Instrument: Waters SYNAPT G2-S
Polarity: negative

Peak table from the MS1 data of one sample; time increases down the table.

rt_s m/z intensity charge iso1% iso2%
62 319.078 8.5e2 - - -
62 295.040 8.2e2 - - -
62 280.038 7.6e2 - - -
62 362.050 6.2e2 - - -
62 287.068 6.1e2 - - -
62 206.002 5.9e2 - - -
62 289.084 5.1e2 - - -
63 201.038 2.8e3 - - -
63 304.048 2.3e3 - - -
63 192.034 1.3e3 - - -
63 236.020 8.3e2 - - -
63 366.048 7.5e2 - - -
63 260.021 7.1e2 - - -
63 201.136 5.3e2 - - -
64 318.045 3.9e3 - - -
64 297.053 3.8e3 - - -
64 359.158 3.6e3 1 19 -
64 286.056 3.6e3 - - -
64 324.118 3.2e3 - - -
64 330.047 3.2e3 - - -
64 240.049 2.4e3 - - -
64 324.034 2.2e3 - - -
64 239.067 2.0e3 - - -
64 328.059 1.9e3 - - -
64 271.036 1.9e3 - - -
64 124.989 1.3e3 - - -
64 343.058 1.3e3 - - -
64 71.014 1.3e3 - - -
64 284.125 1.2e3 - - -
64 266.027 1.1e3 - - -
64 99.009 1.0e3 - - -
64 319.054 8.5e2 - - -
64 249.055 8.1e2 - - -
64 323.028 7.3e2 - - -
64 154.998 5.6e2 - - -
64 114.020 5.5e2 - - -
64 145.015 5.5e2 - - -
64 216.051 4.0e2 - - -
65 341.036 3.5e3 - - -
65 309.046 2.0e3 - - -
65 275.032 1.8e3 - - -
65 347.025 1.5e3 - - -
65 185.994 9.1e2 - - -
65 129.020 8.8e2 - - -
65 299.068 7.9e2 - - -
65 247.045 7.9e2 - - -
65 136.028 4.5e2 - - -
65 187.109 4.5e2 - - -
66 320.043 2.9e3 1 21 -
66 322.059 1.5e3 - - -
66 289.019 7.8e2 - - -
66 188.057 6.4e2 - - -
68 263.040 3.0e3 - - -
68 398.046 2.9e3 1 20 -
68 341.015 2.3e3 - - -
68 298.023 1.8e3 - - -
68 208.985 1.2e3 - - -
68 189.039 8.4e2 - - -
68 441.087 7.0e2 - - -
68 414.019 5.7e2 - - -
68 353.008 5.2e2 - - -
69 354.082 2.8e3 1 12 -
69 304.103 1.8e3 - - -
69 314.172 7.2e2 - - -
69 298.070 7.1e2 - - -
69 277.056 4.4e2 - - -
69 394.073 4.3e2 - - -
70 304.077 4.6e2 - - -
70 369.097 4.0e2 - - -
71 89.024 2.7e3 - - -
71 226.016 2.1e3 - - -
71 318.061 1.0e3 - - -
71 134.047 9.7e2 - - -
71 270.036 8.6e2 - - -
71 286.036 5.4e2 - - -
71 274.038 4.7e2 - - -
71 174.023 4.7e2 - - -
72 200.056 1.6e3 - - -
72 429.071 1.4e3 - - -
72 110.025 8.6e2 - - -
72 182.026 8.1e2 - - -
72 359.126 6.8e2 - - -
72 279.038 6.7e2 - - -
72 215.053 6.1e2 - - -
72 103.040 5.8e2 - - -
72 304.072 4.8e2 - - -
72 168.028 4.2e2 - - -
73 303.009 8.9e2 - - -
73 237.037 7.9e2 - - -
73 253.031 6.6e2 - - -
73 351.099 6.0e2 - - -
73 259.020 5.8e2 - - -
73 307.092 5.4e2 - - -
73 338.086 4.7e2 - - -
74 331.091 1.5e3 - - -
74 306.095 1.2e3 - - -
74 300.025 1.1e3 - - -
74 240.022 8.8e2 - - -
74 409.106 7.6e2 - - -
74 423.114 5.3e2 - - -
74 580.160 4.9e2 - - -
74 340.040 4.8e2 - - -
74 382.050 4.6e2 - - -
74 321.104 4.2e2 - - -
74 349.106 4.2e2 - - -
75 427.086 3.1e3 1 24 -
75 238.025 2.6e3 - - -
75 119.050 2.3e3 1 13 -
75 421.079 2.2e3 1 23 10
75 327.063 1.7e3 - - -
75 399.096 1.7e3 - - -
75 470.128 1.3e3 - - -
75 401.130 1.1e3 - - -
75 480.202 1.1e3 - - -
75 443.060 1.0e3 - - -
75 608.158 9.5e2 - - -
75 93.035 9.3e2 - - -
75 395.114 8.5e2 - - -
75 349.084 8.3e2 - - -
75 343.988 8.2e2 - - -
75 496.175 7.9e2 - - -
75 558.180 7.7e2 - - -
75 689.275 7.7e2 - - -
75 377.079 7.4e2 - - -
75 72.009 6.5e2 - - -
75 590.118 6.1e2 - - -
75 546.153 5.4e2 - - -
75 502.186 5.4e2 - - -
75 633.276 5.3e2 - - -
75 473.092 5.2e2 - - -
75 362.024 5.2e2 - - -
75 218.022 5.0e2 - - -
75 136.077 4.7e2 - - -
75 391.100 4.3e2 - - -
75 530.118 4.2e2 - - -
76 486.219 3.4e3 1 21 -
76 355.125 2.1e3 1 13 -
76 639.293 1.4e3 1 28 -
76 508.201 1.0e3 1 43 -
76 349.118 8.7e2 - - -
76 224.024 8.7e2 - - -
76 554.205 8.7e2 - - -
76 445.157 8.6e2 - - -
76 518.156 7.8e2 - - -
76 707.282 7.2e2 - - -
76 233.087 7.0e2 - - -
76 792.372 4.4e2 - - -
76 264.019 4.3e2 - - -
77 283.128 3.9e3 - - -
77 130.051 1.2e3 - - -
77 299.105 9.0e2 - - -
77 147.067 8.9e2 - - -
77 301.120 8.6e2 1 19 -
77 661.277 6.0e2 - - -
77 283.139 5.6e2 - - -
77 263.097 5.5e2 - - -
79 281.112 1.6e3 - - -
79 389.160 8.3e2 1 37 -
79 288.108 8.2e2 - - -
79 230.012 4.1e2 - - -
80 395.176 8.4e2 - - -
80 457.154 5.6e2 - - -
80 411.089 5.4e2 - - -
80 531.153 4.1e2 - - -
81 188.046 2.8e3 1 7 38
81 277.084 1.7e3 - - -
81 548.254 1.2e3 - - -
81 299.137 1.0e3 - - -
81 616.241 6.3e2 - - -
81 362.109 5.4e2 - - -
81 403.121 5.3e2 - - -
81 448.198 4.8e2 - - -
81 298.138 4.3e2 - - -
81 578.179 4.2e2 - - -
82 250.046 1.2e3 - - -
82 463.164 7.9e2 - - -
82 271.127 6.5e2 - - -
82 404.119 4.7e2 - - -
82 341.123 4.2e2 - - -
82 438.246 4.1e2 - - -
83 351.077 8.0e2 - - -
83 520.201 6.1e2 1 28 -
83 701.330 6.0e2 - - -
83 119.036 4.5e2 - - -
83 787.260 4.4e2 - - -
83 240.871 4.0e2 - - -
84 256.116 3.3e3 - - -
84 476.092 1.0e3 - - -
84 425.098 8.6e2 - - -
84 647.276 6.7e2 - - -
85 878.366 6.9e2 - - -
85 752.347 6.2e2 - - -
85 562.184 5.3e2 - - -
85 562.269 5.0e2 - - -
85 409.193 4.5e2 - - -
86 361.106 2.0e3 - - -
86 889.451 1.2e3 1 43 -
86 566.197 9.6e2 - - -
86 667.258 7.0e2 - - -
86 1042.531 6.5e2 - - -
